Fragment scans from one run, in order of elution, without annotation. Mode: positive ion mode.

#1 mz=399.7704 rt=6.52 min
[86.098, 6]
[124.997, 9]
[163.016, 11]
[184.073, 10]
[198.970, 8]
[313.216, 8]
[321.207, 17]
[331.221, 17]
[332.216, 7]
[339.221, 100]
[340.224, 8]
[341.221, 7]
[349.232, 6]
[357.232, 33]

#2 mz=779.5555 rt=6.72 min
[86.099, 6]
[146.982, 100]
[164.991, 6]
[184.074, 10]
[441.243, 6]
[478.330, 17]
[479.335, 5]
[504.347, 20]
[577.520, 46]
[578.525, 19]
[599.502, 60]
[600.506, 25]
[637.559, 8]
[651.443, 5]
[723.495, 66]
[724.497, 20]
[725.495, 5]
[779.563, 12]

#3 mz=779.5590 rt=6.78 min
[146.982, 100]
[164.994, 5]
[184.074, 17]
[265.252, 5]
[339.213, 4]
[467.257, 5]
[478.332, 27]
[504.351, 24]
[505.351, 5]
[577.519, 39]
[578.526, 13]
[599.504, 58]
[600.505, 22]
[637.555, 9]
[723.493, 72]
[724.500, 17]
[725.490, 10]
[779.570, 7]

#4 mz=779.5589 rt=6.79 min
[146.982, 100]
[164.991, 6]
[184.072, 14]
[265.249, 5]
[467.248, 7]
[478.333, 21]
[479.335, 5]
[504.345, 25]
[577.520, 43]
[578.524, 14]
[599.502, 55]
[600.506, 16]
[637.551, 8]
[638.563, 5]
[651.943, 4]
[723.493, 70]
[724.502, 18]
[779.552, 8]

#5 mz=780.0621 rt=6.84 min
[86.098, 10]
[146.982, 100]
[164.994, 8]
[184.074, 24]
[467.250, 7]
[478.326, 12]
[504.346, 28]
[577.517, 44]
[578.525, 13]
[579.532, 6]
[599.505, 66]
[600.506, 18]
[637.559, 8]
[638.564, 6]
[723.495, 81]
[724.500, 25]
[725.505, 8]
[780.058, 13]

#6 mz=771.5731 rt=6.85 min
[146.982, 13]
[184.074, 100]
[185.076, 7]
[203.180, 4]
[330.281, 6]
[341.307, 20]
[342.311, 4]
[504.347, 4]
[577.525, 7]
[599.499, 6]
[604.537, 7]
[627.536, 62]
[628.540, 31]
[629.547, 17]
[723.499, 7]
[724.495, 7]
[760.587, 13]
[761.583, 11]

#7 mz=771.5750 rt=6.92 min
[146.981, 8]
[184.073, 100]
[185.078, 7]
[203.178, 7]
[341.304, 23]
[478.326, 7]
[504.348, 8]
[577.519, 10]
[599.504, 11]
[603.536, 6]
[627.535, 63]
[628.535, 27]
[629.545, 14]
[630.556, 7]
[723.503, 11]
[724.503, 9]
[760.586, 10]
[761.589, 10]

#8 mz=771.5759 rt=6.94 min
[146.982, 9]
[184.073, 100]
[185.078, 6]
[203.178, 4]
[341.306, 12]
[342.308, 5]
[504.344, 6]
[577.522, 11]
[578.521, 3]
[599.508, 7]
[603.527, 3]
[627.535, 32]
[628.541, 24]
[629.548, 8]
[630.558, 3]
[723.486, 6]
[760.586, 11]
[761.585, 5]

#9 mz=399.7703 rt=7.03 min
[86.098, 11]
[125.000, 11]
[162.946, 3]
[163.015, 20]
[181.024, 6]
[184.072, 7]
[198.969, 6]
[313.207, 8]
[314.206, 5]
[321.208, 12]
[331.217, 22]
[332.217, 8]
[339.221, 100]
[340.224, 21]
[343.211, 3]
[357.233, 46]
[358.236, 5]

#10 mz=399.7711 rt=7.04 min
[86.098, 10]
[124.999, 12]
[163.014, 25]
[181.026, 3]
[184.074, 10]
[216.977, 3]
[295.193, 3]
[313.206, 9]
[321.210, 17]
[322.212, 3]
[331.219, 25]
[332.217, 5]
[339.221, 100]
[340.223, 16]
[341.225, 6]
[357.232, 40]
[358.234, 9]

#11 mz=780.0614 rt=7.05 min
[86.097, 11]
[146.982, 100]
[164.993, 5]
[184.074, 21]
[478.329, 16]
[479.333, 5]
[504.345, 20]
[577.518, 45]
[578.521, 18]
[579.530, 5]
[599.501, 58]
[600.504, 20]
[601.509, 4]
[637.566, 5]
[651.442, 5]
[723.494, 73]
[724.494, 24]
[780.061, 12]

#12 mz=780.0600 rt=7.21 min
[86.097, 6]
[146.981, 100]
[164.994, 7]
[184.073, 28]
[478.327, 17]
[479.338, 5]
[504.345, 30]
[505.353, 6]
[577.521, 54]
[578.519, 13]
[599.501, 66]
[600.506, 21]
[637.554, 10]
[638.560, 6]
[651.443, 6]
[723.493, 87]
[724.493, 34]
[780.055, 12]

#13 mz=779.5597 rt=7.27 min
[86.098, 9]
[146.982, 100]
[147.987, 4]
[164.994, 8]
[184.074, 13]
[467.258, 5]
[478.328, 17]
[479.333, 5]
[504.350, 21]
[505.353, 6]
[577.518, 41]
[578.523, 12]
[599.503, 58]
[600.511, 16]
[637.558, 8]
[723.493, 71]
[724.497, 18]
[779.564, 11]

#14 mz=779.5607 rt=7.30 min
[86.098, 9]
[146.982, 100]
[164.993, 8]
[184.073, 19]
[467.247, 7]
[478.328, 24]
[479.330, 8]
[504.345, 24]
[505.345, 5]
[577.522, 52]
[578.521, 12]
[599.502, 63]
[600.503, 22]
[637.559, 12]
[723.493, 76]
[724.496, 24]
[725.498, 6]
[779.557, 10]

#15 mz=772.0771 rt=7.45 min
[146.981, 13]
[184.073, 100]
[185.078, 6]
[341.309, 5]
[342.312, 4]
[478.330, 7]
[504.352, 8]
[577.515, 9]
[599.505, 9]
[600.505, 4]
[627.536, 12]
[628.541, 9]
[629.550, 10]
[723.490, 7]
[724.502, 3]
[760.590, 11]
[761.588, 6]

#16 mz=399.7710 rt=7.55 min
[86.097, 9]
[125.000, 14]
[163.015, 16]
[181.024, 6]
[184.074, 13]
[198.970, 4]
[313.205, 10]
[321.209, 22]
[322.214, 3]
[331.216, 22]
[332.220, 4]
[339.220, 100]
[340.223, 22]
[357.233, 47]
[358.233, 11]

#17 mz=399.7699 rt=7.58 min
[86.098, 15]
[125.000, 17]
[163.015, 20]
[181.026, 4]
[184.076, 8]
[198.967, 5]
[216.979, 4]
[313.205, 11]
[321.211, 17]
[322.216, 5]
[331.215, 23]
[332.216, 6]
[337.204, 5]
[339.221, 100]
[340.226, 17]
[341.229, 6]
[357.231, 58]
[358.233, 12]

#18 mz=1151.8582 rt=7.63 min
[146.982, 9]
[184.073, 100]
[185.077, 5]
[577.515, 4]
[599.504, 8]
[723.499, 15]
[724.501, 8]
[760.585, 51]
[761.587, 29]
[762.590, 6]
[782.568, 66]
[783.573, 26]
[784.569, 6]

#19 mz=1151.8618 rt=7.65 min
[86.098, 4]
[146.982, 8]
[184.074, 100]
[185.076, 8]
[577.521, 5]
[599.505, 10]
[600.505, 4]
[723.494, 11]
[724.493, 9]
[760.585, 45]
[761.590, 20]
[762.595, 8]
[782.569, 53]
[783.571, 30]
[784.577, 9]

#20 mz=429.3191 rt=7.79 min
[339.228, 6]
[427.336, 4]
[429.320, 100]

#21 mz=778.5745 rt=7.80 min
[86.098, 6]
[146.981, 100]
[164.993, 7]
[184.073, 16]
[265.251, 5]
[467.259, 4]
[478.330, 19]
[479.333, 7]
[504.347, 23]
[505.354, 6]
[577.521, 50]
[578.524, 15]
[599.502, 67]
[600.506, 17]
[637.555, 12]
[638.557, 5]
[723.494, 78]
[724.496, 23]

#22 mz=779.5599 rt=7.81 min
[86.098, 10]
[146.982, 100]
[164.993, 5]
[184.074, 15]
[467.253, 5]
[478.329, 12]
[504.347, 14]
[505.347, 5]
[577.520, 39]
[578.525, 12]
[599.501, 58]
[600.506, 18]
[637.555, 9]
[638.562, 4]
[723.497, 66]
[724.496, 20]
[725.499, 3]
[779.560, 5]

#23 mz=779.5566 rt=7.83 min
[86.097, 9]
[146.982, 100]
[164.992, 6]
[184.073, 18]
[239.237, 5]
[467.254, 7]
[478.332, 9]
[479.336, 4]
[504.346, 15]
[505.351, 5]
[577.522, 41]
[578.525, 15]
[599.501, 59]
[600.508, 18]
[637.556, 8]
[723.493, 71]
[724.498, 20]
[779.566, 6]

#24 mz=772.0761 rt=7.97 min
[146.982, 12]
[184.074, 100]
[185.077, 7]
[341.303, 4]
[478.329, 6]
[504.346, 7]
[577.521, 6]
[599.498, 7]
[627.537, 9]
[628.539, 7]
[629.547, 7]
[723.492, 8]
[760.589, 11]
[761.588, 9]
[762.591, 3]

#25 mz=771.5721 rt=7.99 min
[124.999, 3]
[146.982, 14]
[184.073, 100]
[185.076, 6]
[478.333, 5]
[504.346, 6]
[577.521, 7]
[599.503, 8]
[603.539, 4]
[627.532, 11]
[628.537, 8]
[629.546, 8]
[723.492, 7]
[724.503, 4]
[760.583, 13]
[761.585, 6]

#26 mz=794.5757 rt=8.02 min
[119.087, 4]
[131.087, 4]
[146.982, 7]
[162.951, 3]
[184.073, 36]
[185.078, 4]
[341.307, 7]
[356.294, 5]
[387.294, 5]
[504.344, 6]
[577.522, 3]
[603.535, 4]
[653.550, 100]
[654.555, 48]
[655.557, 10]
[739.469, 5]
[782.571, 4]
[783.568, 4]

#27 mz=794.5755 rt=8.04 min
[146.983, 4]
[184.073, 35]
[185.080, 3]
[185.137, 3]
[203.180, 4]
[267.272, 4]
[310.311, 4]
[341.307, 9]
[356.292, 4]
[387.293, 4]
[478.328, 6]
[504.346, 7]
[505.352, 4]
[653.551, 100]
[654.555, 48]
[655.558, 13]
[782.566, 3]
[792.559, 4]

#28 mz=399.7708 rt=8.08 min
[86.095, 9]
[125.001, 11]
[162.949, 3]
[163.017, 18]
[184.073, 10]
[216.982, 4]
[295.195, 3]
[313.205, 11]
[321.210, 18]
[322.212, 6]
[331.216, 28]
[332.221, 3]
[337.209, 3]
[339.220, 100]
[340.225, 18]
[341.223, 4]
[357.230, 36]
[358.239, 10]

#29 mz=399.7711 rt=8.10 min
[86.098, 6]
[125.001, 9]
[162.952, 3]
[163.015, 19]
[184.072, 10]
[295.198, 6]
[313.209, 7]
[321.210, 18]
[331.217, 24]
[332.221, 4]
[339.221, 100]
[340.225, 21]
[349.230, 5]
[357.234, 38]
[358.235, 10]

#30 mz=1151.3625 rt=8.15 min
[146.981, 6]
[184.073, 100]
[185.075, 6]
[599.503, 3]
[723.497, 15]
[724.500, 5]
[760.588, 45]
[761.592, 22]
[762.601, 7]
[782.567, 54]
[783.571, 21]
[784.571, 6]

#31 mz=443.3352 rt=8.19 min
[331.215, 3]
[339.218, 8]
[357.225, 3]
[441.357, 8]
[443.333, 100]

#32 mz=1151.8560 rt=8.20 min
[146.982, 7]
[184.074, 100]
[185.079, 5]
[577.519, 4]
[599.508, 5]
[723.495, 17]
[724.500, 8]
[760.585, 49]
[761.589, 22]
[762.587, 6]
[782.569, 57]
[783.572, 20]
[784.572, 7]

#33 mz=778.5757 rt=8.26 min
[86.097, 8]
[146.981, 100]
[164.992, 5]
[184.072, 11]
[265.255, 3]
[467.252, 5]
[478.326, 8]
[479.332, 4]
[504.345, 11]
[505.347, 3]
[577.520, 44]
[578.524, 16]
[599.501, 73]
[600.504, 22]
[637.555, 12]
[638.558, 6]
[723.494, 81]
[724.498, 26]

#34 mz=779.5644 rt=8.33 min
[86.098, 8]
[146.982, 100]
[164.993, 6]
[184.074, 19]
[467.254, 7]
[478.331, 7]
[504.344, 7]
[505.350, 3]
[577.519, 46]
[578.523, 15]
[599.502, 75]
[600.505, 19]
[601.509, 4]
[637.558, 10]
[638.559, 4]
[723.493, 86]
[724.499, 25]
[725.505, 5]

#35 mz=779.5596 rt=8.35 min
[86.097, 9]
[146.982, 100]
[147.985, 3]
[164.993, 8]
[184.074, 20]
[467.255, 4]
[478.333, 6]
[504.347, 7]
[577.520, 43]
[578.525, 13]
[599.501, 64]
[600.504, 19]
[601.511, 3]
[637.555, 8]
[638.559, 4]
[723.494, 73]
[724.498, 24]
[725.503, 5]

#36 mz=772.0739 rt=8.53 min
[146.981, 12]
[184.074, 100]
[185.074, 6]
[341.307, 4]
[478.331, 5]
[504.343, 5]
[577.522, 6]
[599.500, 7]
[600.504, 3]
[627.535, 8]
[628.540, 6]
[629.548, 8]
[723.498, 10]
[724.494, 4]
[760.587, 15]
[761.594, 7]

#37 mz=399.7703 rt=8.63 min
[86.097, 9]
[124.997, 8]
[163.015, 20]
[180.956, 3]
[181.027, 4]
[184.073, 7]
[224.106, 4]
[313.205, 9]
[321.212, 8]
[322.208, 4]
[331.216, 18]
[332.220, 6]
[339.222, 100]
[340.224, 10]
[349.227, 3]
[357.232, 33]
[358.232, 5]

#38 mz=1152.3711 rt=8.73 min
[146.982, 7]
[184.073, 100]
[185.073, 4]
[577.520, 4]
[599.503, 8]
[723.494, 14]
[724.496, 6]
[760.584, 50]
[761.589, 18]
[762.596, 5]
[782.568, 61]
[783.574, 25]
[784.573, 7]

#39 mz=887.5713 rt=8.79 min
[131.084, 3]
[184.074, 7]
[269.222, 3]
[341.307, 31]
[342.306, 6]
[361.277, 4]
[627.536, 100]
[628.539, 46]
[629.547, 9]

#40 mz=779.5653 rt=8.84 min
[86.098, 6]
[146.982, 100]
[164.993, 7]
[184.073, 24]
[239.238, 4]
[467.254, 5]
[478.329, 4]
[504.344, 4]
[577.521, 43]
[578.523, 13]
[599.502, 67]
[600.506, 20]
[601.510, 3]
[637.557, 6]
[638.558, 3]
[723.493, 73]
[724.498, 24]
[725.503, 4]

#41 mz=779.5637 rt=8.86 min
[86.097, 9]
[146.982, 100]
[164.992, 6]
[184.073, 28]
[239.239, 4]
[467.252, 5]
[478.329, 4]
[504.345, 4]
[577.520, 41]
[578.525, 13]
[579.529, 3]
[599.501, 68]
[600.504, 20]
[601.508, 3]
[637.559, 8]
[723.493, 76]
[724.499, 23]
[725.500, 4]

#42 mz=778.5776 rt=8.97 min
[86.097, 8]
[146.982, 100]
[164.992, 6]
[184.073, 18]
[239.237, 3]
[467.252, 6]
[478.329, 4]
[504.346, 5]
[577.519, 44]
[578.524, 13]
[599.502, 71]
[600.505, 20]
[637.555, 10]
[638.558, 4]
[723.493, 82]
[724.499, 22]

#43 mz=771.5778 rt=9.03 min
[146.982, 12]
[184.073, 100]
[185.075, 6]
[198.089, 3]
[341.306, 4]
[577.520, 6]
[599.501, 7]
[627.536, 8]
[628.536, 5]
[629.549, 7]
[723.494, 8]
[724.498, 5]
[760.584, 12]
[761.590, 6]

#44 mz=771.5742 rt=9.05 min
[146.981, 12]
[184.074, 100]
[185.076, 6]
[341.307, 4]
[577.519, 5]
[599.504, 8]
[627.533, 10]
[628.540, 5]
[629.548, 8]
[723.492, 11]
[760.586, 12]
[761.583, 7]

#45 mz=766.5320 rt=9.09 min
[184.073, 100]
[185.076, 32]
[186.078, 20]
[762.590, 4]
[763.595, 10]

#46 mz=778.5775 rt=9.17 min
[86.097, 8]
[146.982, 100]
[164.993, 6]
[184.073, 22]
[467.254, 6]
[504.343, 3]
[577.521, 41]
[578.523, 11]
[599.502, 65]
[600.505, 19]
[637.555, 9]
[638.561, 4]
[723.494, 75]
[724.497, 24]

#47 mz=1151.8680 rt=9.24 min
[146.982, 9]
[184.073, 100]
[185.075, 5]
[599.502, 5]
[723.496, 15]
[724.501, 7]
[760.585, 44]
[761.590, 18]
[762.594, 4]
[782.567, 56]
[783.574, 23]
[784.574, 6]

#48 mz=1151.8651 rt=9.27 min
[146.981, 5]
[184.073, 100]
[185.078, 5]
[577.523, 3]
[599.500, 7]
[723.494, 16]
[724.496, 6]
[760.587, 54]
[761.589, 23]
[762.599, 5]
[782.567, 73]
[783.572, 31]
[784.577, 8]

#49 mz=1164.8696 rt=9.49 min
[146.983, 13]
[184.074, 100]
[185.074, 6]
[577.520, 4]
[599.503, 4]
[723.493, 16]
[724.497, 9]
[749.509, 4]
[760.587, 39]
[761.595, 19]
[762.593, 5]
[782.568, 61]
[783.571, 27]
[784.576, 9]
[786.598, 14]
[787.606, 8]
[808.587, 21]
[809.587, 9]

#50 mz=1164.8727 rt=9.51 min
[146.980, 11]
[184.073, 100]
[185.078, 8]
[577.523, 3]
[599.499, 7]
[723.496, 15]
[724.507, 5]
[749.507, 5]
[760.586, 36]
[761.588, 15]
[762.591, 5]
[782.567, 67]
[783.571, 29]
[784.576, 7]
[786.600, 15]
[787.604, 8]
[808.580, 21]
[809.587, 8]

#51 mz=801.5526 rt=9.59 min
[86.097, 4]
[146.981, 11]
[162.956, 5]
[184.073, 100]
[185.077, 4]
[186.077, 3]
[478.328, 6]
[504.348, 22]
[505.350, 6]
[577.524, 4]
[603.529, 5]
[798.536, 4]

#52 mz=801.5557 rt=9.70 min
[146.983, 10]
[162.956, 5]
[184.074, 100]
[185.075, 6]
[363.987, 5]
[445.273, 5]
[478.329, 14]
[479.332, 6]
[496.237, 6]
[504.345, 80]
[505.350, 15]
[522.245, 9]
[577.519, 13]
[603.536, 10]
[604.537, 6]
[625.515, 7]
[739.460, 6]
[749.510, 5]

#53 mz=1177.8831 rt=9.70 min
[146.982, 9]
[184.073, 100]
[185.078, 5]
[504.345, 6]
[599.503, 5]
[723.496, 7]
[749.509, 7]
[750.512, 5]
[760.581, 22]
[761.583, 6]
[782.568, 33]
[783.570, 14]
[784.574, 5]
[786.603, 27]
[787.608, 12]
[808.585, 38]
[809.587, 17]
[810.596, 5]

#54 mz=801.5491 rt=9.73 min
[146.984, 8]
[162.956, 5]
[184.073, 100]
[185.076, 7]
[363.988, 5]
[365.979, 4]
[478.328, 11]
[496.244, 4]
[504.346, 54]
[505.349, 19]
[522.253, 7]
[577.518, 10]
[603.542, 12]
[625.516, 7]
[739.465, 4]
[749.503, 3]
[798.545, 5]
[798.599, 4]

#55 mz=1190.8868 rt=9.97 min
[146.981, 9]
[184.073, 100]
[185.076, 5]
[603.531, 3]
[625.518, 8]
[626.523, 3]
[749.507, 16]
[750.516, 7]
[786.602, 47]
[787.604, 23]
[788.610, 7]
[808.583, 69]
[809.586, 31]
[810.587, 8]

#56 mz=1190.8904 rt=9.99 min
[146.981, 9]
[184.073, 100]
[185.076, 6]
[603.534, 4]
[625.520, 7]
[626.523, 4]
[749.509, 17]
[750.514, 7]
[786.600, 43]
[787.604, 20]
[788.603, 5]
[808.581, 59]
[809.586, 30]
[810.591, 8]

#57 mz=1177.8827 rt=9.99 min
[146.982, 7]
[184.073, 100]
[185.076, 4]
[603.540, 3]
[625.516, 5]
[723.489, 6]
[749.503, 10]
[750.503, 3]
[760.589, 17]
[761.585, 7]
[782.566, 21]
[783.570, 11]
[786.601, 36]
[787.606, 15]
[788.607, 4]
[808.582, 39]
[809.586, 20]
[810.592, 5]

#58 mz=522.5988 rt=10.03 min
[184.075, 3]
[522.597, 100]

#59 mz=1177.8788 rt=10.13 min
[146.982, 6]
[184.073, 100]
[185.078, 7]
[625.515, 6]
[626.520, 4]
[749.507, 9]
[760.583, 17]
[761.591, 5]
[762.587, 3]
[782.567, 23]
[783.572, 12]
[786.604, 35]
[787.607, 16]
[788.603, 4]
[808.584, 42]
[809.587, 22]
[810.587, 4]

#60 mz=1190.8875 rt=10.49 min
[146.983, 8]
[184.073, 100]
[185.077, 6]
[625.516, 9]
[626.521, 4]
[749.510, 18]
[750.512, 8]
[782.560, 3]
[786.603, 45]
[787.604, 21]
[788.608, 6]
[808.583, 67]
[809.588, 33]
[810.588, 8]

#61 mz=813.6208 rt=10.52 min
[146.981, 7]
[184.073, 100]
[185.075, 5]
[626.520, 4]
[627.521, 4]
[750.511, 3]
[751.518, 4]
[809.587, 3]
[810.592, 11]
[813.618, 4]

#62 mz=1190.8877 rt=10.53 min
[146.982, 8]
[184.073, 100]
[185.075, 5]
[625.516, 8]
[749.511, 17]
[750.515, 8]
[786.600, 43]
[787.605, 21]
[788.615, 4]
[808.583, 64]
[809.587, 28]
[810.589, 9]

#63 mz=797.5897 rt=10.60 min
[146.981, 6]
[184.073, 100]
[185.077, 4]
[625.517, 4]
[655.565, 29]
[656.570, 14]
[657.571, 4]
[749.503, 6]
[786.599, 6]
[787.607, 3]

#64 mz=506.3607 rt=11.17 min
[254.248, 100]
[271.272, 21]
[281.294, 18]
[282.282, 89]
[299.305, 30]

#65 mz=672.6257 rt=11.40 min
[672.627, 100]

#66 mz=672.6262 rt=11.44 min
[264.272, 1]
[672.627, 100]

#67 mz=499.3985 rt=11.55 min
[499.398, 100]

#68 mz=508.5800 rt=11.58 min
[506.332, 5]
[508.582, 100]

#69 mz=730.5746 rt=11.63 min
[85.103, 7]
[184.073, 5]
[306.280, 4]
[589.555, 100]
[590.559, 40]
[591.568, 12]

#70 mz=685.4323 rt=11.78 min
[683.433, 5]
[685.436, 100]

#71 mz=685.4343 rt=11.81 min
[683.440, 1]
[685.436, 100]

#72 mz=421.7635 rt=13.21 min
[86.097, 40]
[125.001, 47]
[154.999, 22]
[157.015, 26]
[163.017, 77]
[169.016, 22]
[174.989, 40]
[181.014, 21]
[183.030, 22]
[184.073, 100]
[189.007, 49]
[191.004, 25]
[199.026, 21]
[205.018, 24]
[258.005, 22]
[271.983, 40]
[334.171, 38]
[335.166, 28]

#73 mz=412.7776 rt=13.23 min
[86.097, 8]
[125.000, 10]
[136.931, 4]
[163.016, 19]
[172.952, 6]
[181.024, 3]
[184.073, 7]
[190.962, 4]
[210.967, 6]
[228.978, 7]
[319.196, 19]
[320.199, 5]
[337.205, 100]
[338.209, 22]
[339.216, 7]
[341.238, 9]
[355.217, 17]
[359.246, 14]

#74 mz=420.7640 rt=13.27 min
[86.098, 17]
[125.000, 18]
[163.016, 36]
[184.072, 22]
[213.956, 27]
[226.938, 13]
[244.953, 10]
[255.068, 8]
[269.978, 12]
[331.145, 7]
[333.152, 27]
[334.153, 10]
[335.166, 100]
[336.171, 25]
[337.176, 8]
[351.161, 22]
[353.179, 19]
[355.194, 21]

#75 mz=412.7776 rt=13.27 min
[86.098, 6]
[124.999, 10]
[136.931, 4]
[154.940, 4]
[163.016, 12]
[172.950, 4]
[184.069, 6]
[190.962, 4]
[210.965, 3]
[228.978, 7]
[319.195, 16]
[320.204, 4]
[337.206, 100]
[338.209, 24]
[339.221, 12]
[341.236, 6]
[355.217, 14]
[359.247, 9]

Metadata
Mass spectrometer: maXis
Run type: blank
Method: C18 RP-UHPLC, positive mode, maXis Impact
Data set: GFOP - Food - Plate6 chocolate tea egg
